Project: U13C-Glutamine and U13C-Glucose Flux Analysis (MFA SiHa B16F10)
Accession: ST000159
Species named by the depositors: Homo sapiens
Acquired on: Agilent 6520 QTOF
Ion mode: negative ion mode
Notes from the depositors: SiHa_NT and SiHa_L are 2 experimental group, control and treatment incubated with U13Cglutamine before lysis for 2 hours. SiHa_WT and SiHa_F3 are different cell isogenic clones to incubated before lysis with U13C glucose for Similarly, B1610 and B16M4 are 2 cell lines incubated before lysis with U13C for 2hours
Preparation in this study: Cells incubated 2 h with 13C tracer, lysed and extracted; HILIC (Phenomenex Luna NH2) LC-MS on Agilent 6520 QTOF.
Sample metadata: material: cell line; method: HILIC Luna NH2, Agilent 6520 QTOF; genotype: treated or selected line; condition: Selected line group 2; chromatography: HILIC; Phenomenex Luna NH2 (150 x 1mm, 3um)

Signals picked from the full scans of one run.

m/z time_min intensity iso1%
314.886 20.15 1.3e3 -
193.051 20.15 1.3e3 -
320.887 20.15 1.3e3 -
538.807 20.15 1.2e3 -
561.820 20.15 1.1e3 -
150.942 20.17 1.6e3 -
193.054 20.17 1.5e3 -
475.305 20.17 1.3e3 -
593.779 20.17 1.1e3 -
698.770 20.17 1.0e3 -
276.882 20.19 1.6e3 -
597.824 20.19 1.4e3 -
196.993 20.19 1.2e3 -
285.099 20.19 1.1e3 -
408.825 20.20 1.2e3 -
195.936 20.20 1.1e3 -
355.855 20.20 1.0e3 -
408.876 20.20 1.0e3 -
348.854 20.22 1.5e3 -
491.801 20.22 1.4e3 -
432.264 20.22 1.3e3 -
550.767 20.22 1.3e3 -
254.906 20.24 2.1e3 -
273.883 20.24 1.1e3 -
270.932 20.25 2.6e3 -
255.233 20.25 1.2e3 -
551.819 20.27 1.4e3 -
350.915 20.27 1.2e3 -
330.995 20.27 1.2e3 -
211.918 20.27 1.2e3 -
330.900 20.29 2.4e3 -
516.822 20.29 1.6e3 -
362.896 20.29 1.4e3 -
459.310 20.29 1.3e3 -
595.810 20.32 1.8e3 -
198.955 20.32 1.6e3 -
432.834 20.34 1.9e3 -
276.928 20.34 1.4e3 -
254.908 20.35 2.2e3 -
175.957 20.35 1.3e3 -
